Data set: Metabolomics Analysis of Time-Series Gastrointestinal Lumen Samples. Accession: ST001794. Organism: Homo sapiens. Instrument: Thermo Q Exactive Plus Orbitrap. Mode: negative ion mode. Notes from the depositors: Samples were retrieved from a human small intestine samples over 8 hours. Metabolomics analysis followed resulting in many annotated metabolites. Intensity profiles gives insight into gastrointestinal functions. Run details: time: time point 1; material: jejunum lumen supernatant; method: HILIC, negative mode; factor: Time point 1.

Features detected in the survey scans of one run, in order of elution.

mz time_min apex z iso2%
121.9113 1.16 1.1e5 - -
236.8845 1.16 1.1e5 - -
251.1309 1.16 5.3e4 - -
157.8702 1.16 2.8e5 - -
465.3019 1.16 1.8e5 1 -
111.0182 1.16 9.3e4 - -
299.2575 1.16 5.3e4 - -
116.9190 1.16 1.6e5 - -
367.2140 1.16 1.1e5 1 -
190.8413 1.16 1.0e5 - -
192.8387 1.16 1.0e5 - -
121.0277 1.17 3.1e5 - -
329.0836 1.17 1.2e5 1 -
353.1985 1.18 3.9e5 1 -
439.2712 1.18 2.6e5 1 -
98.9374 1.18 1.6e5 - -
171.1009 1.18 1.1e5 - -
329.1508 1.18 1.1e5 - -
325.0519 1.18 9.0e4 - -
171.0252 1.18 8.2e4 - -
268.9552 1.18 7.5e4 - -
223.0267 1.18 7.1e4 - -
263.1309 1.18 5.1e4 - -
132.8660 1.19 4.7e5 - -
101.9320 1.19 4.0e5 - -
215.0356 1.19 2.5e5 1 26
133.0124 1.19 6.1e4 - -
282.9839 1.19 6.0e4 - -
140.9814 1.19 5.7e4 - -
214.0393 1.19 5.3e4 - -
425.2558 1.19 1.7e5 1 -
150.0542 1.19 9.0e4 - -
75.0070 1.19 8.8e4 - -
98.9051 1.20 6.8e4 - -
75.0070 1.20 7.8e4 - -
411.2401 1.20 6.0e4 1 -
211.0960 1.21 2.0e5 1 -
107.0233 1.21 1.2e5 - -
213.0136 1.21 2.3e5 1 -
375.2400 1.21 1.8e5 1 35
134.8931 1.21 1.2e5 - -
483.2974 1.21 9.8e4 1 -
402.2588 1.21 6.7e4 1 -
397.2240 1.22 1.3e5 1 7
469.2817 1.23 6.5e4 1 -
109.0277 1.24 7.0e4 - -
267.1589 1.24 5.8e4 - -
136.0385 1.24 9.5e4 - -
196.0234 1.24 9.2e4 - -
119.9451 1.25 7.1e4 - -
106.0393 1.25 6.5e4 - -
132.8660 1.26 4.4e5 - -
92.9262 1.26 1.9e5 - -
136.9644 1.26 5.7e4 - -
441.2503 1.26 5.5e4 1 -
84.0074 1.27 3.8e5 1 -
116.9193 1.27 1.8e5 - -
94.9233 1.27 1.4e5 - -
99.9240 1.27 1.3e5 - -
162.8407 1.27 5.1e4 - -
132.8660 1.28 4.8e5 - -
173.8271 1.28 1.1e5 - -
194.0806 1.28 6.4e4 - -
174.9625 1.28 5.6e4 - -
142.9771 1.28 5.6e4 - -
102.9865 1.28 5.3e4 - -
101.9320 1.28 4.2e5 - -
213.8781 1.28 1.9e5 - -
173.9244 1.28 1.3e5 - -
119.9057 1.28 7.6e4 - -
215.8752 1.28 6.9e4 - -
219.8438 1.28 5.2e4 - -
171.8297 1.29 4.4e5 - -
166.9903 1.29 1.5e5 - -
129.0539 1.29 1.0e5 - -
315.8316 1.29 9.9e4 1 68
177.9013 1.29 8.3e4 - -
185.0802 1.29 7.7e4 - -
163.8956 1.29 6.2e4 - -
133.0125 1.29 6.0e4 - -
116.9190 1.29 2.1e5 - -
134.8928 1.29 2.0e5 - -
108.0185 1.29 8.6e4 - -
248.9204 1.29 8.1e4 - -
311.0424 1.29 7.6e4 1 29
235.0597 1.29 1.9e5 1 -
98.9374 1.29 1.6e5 - -
321.0711 1.29 1.0e5 1 -
75.0070 1.29 8.0e4 - -
122.0229 1.30 5.1e5 - -
184.8619 1.31 1.4e5 - -
111.0070 1.31 5.3e4 - -
116.0236 1.32 1.1e5 - -
126.5102 1.32 9.6e4 - -
531.6262 1.32 4.9e5 - -
471.6152 1.32 4.3e5 - -
448.6472 1.32 3.4e5 - -
253.8080 1.32 3.3e5 - -
440.6424 1.32 3.3e5 - -
472.8428 1.32 3.0e5 - -
227.8288 1.32 2.4e5 - -
473.6126 1.32 1.3e5 - -
645.8128 1.32 1.1e5 - -
194.8907 1.32 1.1e5 - -
238.9308 1.32 1.1e5 - -
285.8579 1.32 1.0e5 - -
224.8343 1.32 1.0e5 - -
356.7117 1.32 9.2e4 - -
395.7428 1.32 8.0e4 - -
228.8272 1.32 7.5e4 - -
312.8689 1.32 6.5e4 - -
272.8337 1.32 6.4e4 - -
211.8415 1.32 5.9e4 - -
399.7982 1.32 5.8e4 - -
427.8291 1.32 5.0e4 - -
344.7113 1.33 4.0e5 - -
313.8369 1.33 3.4e5 1 -
255.8316 1.33 2.7e5 - -
65.0128 1.33 2.6e5 - -
439.6911 1.33 2.2e5 - -
441.6878 1.33 9.5e4 - -
341.9202 1.33 7.8e4 - -
294.8161 1.33 6.3e4 - -
298.8533 1.33 5.1e4 - -
443.6411 1.34 2.6e5 - -
245.8027 1.34 2.3e5 - -
379.6802 1.34 2.3e5 - -
346.7090 1.34 1.7e5 - -
347.7560 1.34 1.4e5 - -
445.6392 1.34 1.3e5 - -
381.6771 1.34 1.1e5 - -
247.7998 1.34 8.2e4 - -
475.0760 1.34 6.6e4 - -
173.9848 1.34 5.0e5 - -
252.7762 1.34 2.0e5 - -
243.1587 1.34 1.3e5 - -
270.2061 1.34 1.1e5 - -
349.7527 1.34 9.7e4 - -
190.8407 1.34 6.7e4 - -
213.9622 1.34 6.0e4 - -
234.8308 1.34 5.8e4 - -
224.8019 1.35 5.0e5 - -
226.7996 1.35 3.4e5 - -
98.9374 1.35 1.6e5 - -
129.9345 1.35 1.1e5 - -
228.7971 1.35 8.0e4 - -
204.9796 1.36 4.2e5 - -
119.9057 1.36 7.3e4 - -
81.2953 1.36 6.2e4 - -
393.1696 1.36 5.3e4 - -
115.0131 1.37 1.7e5 - -
315.1795 1.37 1.1e5 1 -
87.0070 1.37 8.8e4 - -
171.0645 1.37 8.7e4 - -
179.9743 1.37 7.8e4 - -
289.0357 1.37 1.3e5 - -
152.0335 1.37 6.3e4 - -
299.9174 1.38 2.3e5 1 -
379.1541 1.38 1.0e5 1 -
229.1430 1.38 9.4e4 - -
183.0107 1.38 8.9e4 - -
623.3419 1.38 7.7e4 1 -
179.0332 1.38 6.7e4 - -
212.9091 1.38 5.9e4 - -
283.1089 1.38 1.2e5 1 -
77.7914 1.38 1.1e5 - -
225.0112 1.38 1.1e5 - -
349.0910 1.38 8.1e4 1 -
369.1250 1.38 7.1e4 1 33
136.0386 1.38 6.4e4 - -
77.7928 1.38 5.8e4 - -
411.0917 1.38 5.3e4 1 -
116.0236 1.38 1.2e5 - -
227.0908 1.38 5.9e4 - -
101.9320 1.39 4.1e5 - -
61.9867 1.39 3.5e5 - -
132.8660 1.39 5.2e5 - -
115.0382 1.39 2.4e5 1 -
116.9190 1.39 1.7e5 - -
96.9583 1.39 1.1e5 - -
127.0382 1.39 7.3e4 - -
151.0382 1.39 5.8e4 - -
74.2875 1.39 5.2e4 - -
365.1382 1.40 7.4e4 1 -
355.1097 1.40 6.7e4 1 41
65.0128 1.40 2.6e5 - -
315.0705 1.41 1.0e5 1 -
187.0958 1.41 6.7e4 - -
278.1513 1.41 2.4e5 1 37
283.1358 1.41 1.1e5 - -
208.9842 1.41 8.0e4 - -
310.1624 1.41 7.6e4 - -
122.0341 1.41 6.1e4 - -
300.1331 1.41 6.1e4 - -
197.8063 1.42 4.4e5 - -
215.1272 1.42 3.2e5 1 -
199.8033 1.42 2.0e5 - -
98.9374 1.42 1.7e5 - -
219.0130 1.42 1.3e5 - -
125.0590 1.42 1.3e5 - -
309.1515 1.42 7.5e4 - -
177.9112 1.42 7.3e4 - -
221.9013 1.43 1.7e5 - -
269.0653 1.43 6.9e4 - -
154.9968 1.43 6.3e4 - -
134.8928 1.44 1.7e5 - -
164.0699 1.44 9.0e4 - -
179.0081 1.44 6.5e4 - -
305.0418 1.44 5.8e4 1 34
323.1668 1.44 5.5e4 - -
195.0282 1.44 7.3e4 - -
291.0262 1.44 6.7e4 1 30
132.8660 1.44 5.1e5 - -
101.9321 1.44 3.6e5 - -
116.9191 1.44 2.0e5 - -
301.0549 1.44 7.3e4 - -
142.9272 1.44 5.6e4 - -
117.9173 1.44 5.3e4 - -
287.1485 1.44 5.0e4 - -
157.0488 1.45 6.3e4 - -
75.0070 1.46 8.7e4 - -
223.8984 1.46 6.1e4 - -
349.0911 1.46 1.2e5 1 -
113.9244 1.46 9.0e4 - -
100.9591 1.46 3.4e5 - -
131.0695 1.46 5.2e4 - -
228.1590 1.47 4.1e5 1 -
201.1116 1.47 2.8e5 1 -
221.0287 1.47 1.5e5 1 -
210.9999 1.47 9.0e4 - -
307.1569 1.47 7.9e4 - -
162.0542 1.47 5.4e4 - -
115.9906 1.48 2.7e5 - -
75.0071 1.48 8.5e4 - -
133.0125 1.48 5.2e4 - -
101.9320 1.49 3.6e5 1 -
163.0383 1.49 5.9e4 - -
209.0779 1.50 2.7e5 1 -
121.0277 1.50 1.9e5 1 -
84.0074 1.50 1.8e5 - -
116.0236 1.50 1.2e5 - -
96.9583 1.50 9.2e4 - -
125.0954 1.50 7.3e4 - -
305.0894 1.50 5.3e4 - -
255.1225 1.50 5.2e4 - -
173.0802 1.51 3.6e5 - -
137.0226 1.51 3.1e5 - -
129.0175 1.51 2.0e5 - -
139.0052 1.51 1.5e5 - -
275.0661 1.51 1.1e5 - -
85.0278 1.51 7.5e4 - -
115.0747 1.51 5.4e4 - -
261.1120 1.51 5.4e4 - -
154.9968 1.51 5.2e4 - -
112.9975 1.51 4.3e5 - -
150.0542 1.51 3.6e5 - -
195.8092 1.51 3.3e5 - -
177.0388 1.51 3.1e5 - -
125.0226 1.51 2.1e5 - -
200.1276 1.51 1.4e5 - -
167.0099 1.51 1.0e5 - -
115.0019 1.51 8.8e4 - -
159.0645 1.51 8.4e4 - -
241.1066 1.51 6.0e4 - -
225.0062 1.51 5.9e4 - -
163.0231 1.52 2.9e5 - -
261.1330 1.52 2.6e5 - -
441.1017 1.52 9.7e4 1 -
285.0602 1.52 8.3e4 - -
185.0261 1.52 8.1e4 - -
154.9790 1.52 7.1e4 - -
249.1516 1.52 7.1e4 - -
399.1826 1.52 6.5e4 - -
315.0708 1.52 6.3e4 - -
99.0070 1.52 6.0e4 - -
142.0128 1.52 5.3e4 - -
132.8660 1.53 5.4e5 - -
160.8402 1.53 3.6e5 - -
273.1443 1.53 3.3e5 - -
321.0366 1.53 1.1e5 1 34
263.1155 1.53 9.6e4 - -
199.0054 1.53 8.8e4 - -
165.0288 1.53 7.0e4 - -
431.0728 1.53 6.2e4 - -
297.0601 1.53 6.1e4 - -
255.8208 1.53 3.1e5 - -
257.8178 1.53 3.0e5 - -
207.0106 1.53 1.2e5 - -
232.9297 1.53 1.2e5 1 -
259.8148 1.53 1.1e5 - -
145.0488 1.53 1.1e5 - -
287.0548 1.53 9.8e4 - -
362.8736 1.53 8.4e4 - -
254.0996 1.53 7.5e4 - -
229.9357 1.53 6.5e4 - -
253.0738 1.53 5.2e4 - -
162.8373 1.54 3.7e5 1 30
187.8593 1.54 1.3e5 - -
309.0731 1.54 1.1e5 1 30
247.1173 1.54 9.9e4 - -
251.0581 1.54 9.5e4 - -
189.8559 1.54 7.9e4 - -
181.0489 1.54 7.1e4 - -
331.0655 1.54 6.7e4 - -
175.0230 1.54 1.9e5 - -
102.9470 1.55 8.2e4 - -
192.9272 1.55 5.6e4 - -
203.0212 1.55 4.0e5 1 33
167.0444 1.55 1.1e5 - -
98.0230 1.55 7.0e4 - -
124.0386 1.55 6.7e4 - -
240.9094 1.55 5.5e4 - -
146.9216 1.56 6.9e4 1 -
146.9641 1.56 6.9e4 - -
135.0088 1.56 6.5e4 - -
89.0034 1.56 5.9e4 - -
101.9320 1.56 2.1e5 - -
95.0233 1.56 1.8e5 - -
119.9452 1.57 1.1e5 - -
142.9771 1.57 5.4e4 - -
109.0389 1.58 2.1e5 1 -
159.9373 1.58 6.7e4 - -
160.9337 1.59 2.5e5 - -
84.0074 1.59 1.9e5 1 -
123.0546 1.59 8.4e4 - -
102.9550 1.59 7.6e4 - -
101.9320 1.60 3.3e5 - -
65.0128 1.60 2.7e5 1 -
233.0652 1.60 8.1e4 - -
279.0707 1.61 2.5e5 1 -
269.0420 1.61 1.9e5 1 33
87.0183 1.61 7.9e4 - -
113.0226 1.61 5.3e4 - -
101.9321 1.61 3.0e5 - -
84.0074 1.61 2.2e5 - -
96.9583 1.61 1.3e5 - -
166.0604 1.61 9.5e4 - -
241.0106 1.61 9.2e4 - -
331.0654 1.61 5.9e4 - -
162.9293 1.61 5.4e4 - -
133.0125 1.61 5.2e4 - -
134.8928 1.62 1.6e5 - -
116.0236 1.62 1.2e5 - -
319.0209 1.62 1.0e5 1 30
75.0071 1.62 7.5e4 - -
161.0437 1.63 4.1e5 - -
117.0539 1.63 1.0e5 - -
207.0495 1.64 3.9e5 1 -
197.0205 1.64 3.3e5 1 29
101.9320 1.65 3.5e5 - -
111.0433 1.65 8.0e4 - -
132.8660 1.65 4.5e5 - -
82.9524 1.65 1.2e5 - -
92.9262 1.66 2.2e5 - -
94.9233 1.66 1.6e5 - -
102.9550 1.66 7.9e4 - -
167.0444 1.67 5.2e4 - -
173.0801 1.68 3.6e5 1 -
100.9591 1.68 6.2e4 - -
82.9524 1.68 2.9e5 - -
84.9495 1.68 9.4e4 - -
65.0128 1.69 2.3e5 - -
84.0074 1.69 1.7e5 - -
219.0494 1.69 1.2e5 - -
173.0438 1.69 1.0e5 - -
197.0439 1.69 1.6e5 1 -
82.9524 1.70 2.5e5 - -
83.0233 1.70 1.5e5 - -
101.0226 1.70 1.5e5 - -
87.0070 1.70 8.2e4 - -
96.9583 1.71 1.1e5 - -
101.9320 1.71 3.3e5 - -
84.0074 1.71 1.5e5 - -
145.0488 1.71 7.2e4 - -
85.0278 1.71 4.8e5 - -
71.0121 1.72 8.1e4 - -
83.0234 1.72 1.5e5 - -
96.9583 1.72 9.4e4 - -
115.0019 1.72 4.9e5 - -
132.8660 1.73 4.4e5 - -
212.0779 1.73 5.6e4 - -
71.0122 1.75 2.5e5 - -
65.0128 1.75 2.0e5 - -
82.9524 1.75 2.2e5 - -
186.1119 1.75 9.6e4 1 -
85.0278 1.77 4.8e5 - -
101.0226 1.77 1.7e5 - -
321.0366 1.77 7.0e4 1 34
199.0054 1.77 5.5e4 - -
124.9896 1.77 5.1e4 - -
85.0278 1.77 4.5e5 - -
207.0105 1.77 5.4e4 - -
101.0226 1.78 1.9e5 - -
65.0128 1.78 2.0e5 - -
71.0122 1.79 2.5e5 1 -
101.0226 1.79 2.1e5 - -
134.8928 1.79 1.8e5 - -
84.0074 1.80 1.7e5 - -
142.9968 1.80 8.2e4 - -
172.0962 1.80 7.7e4 - -
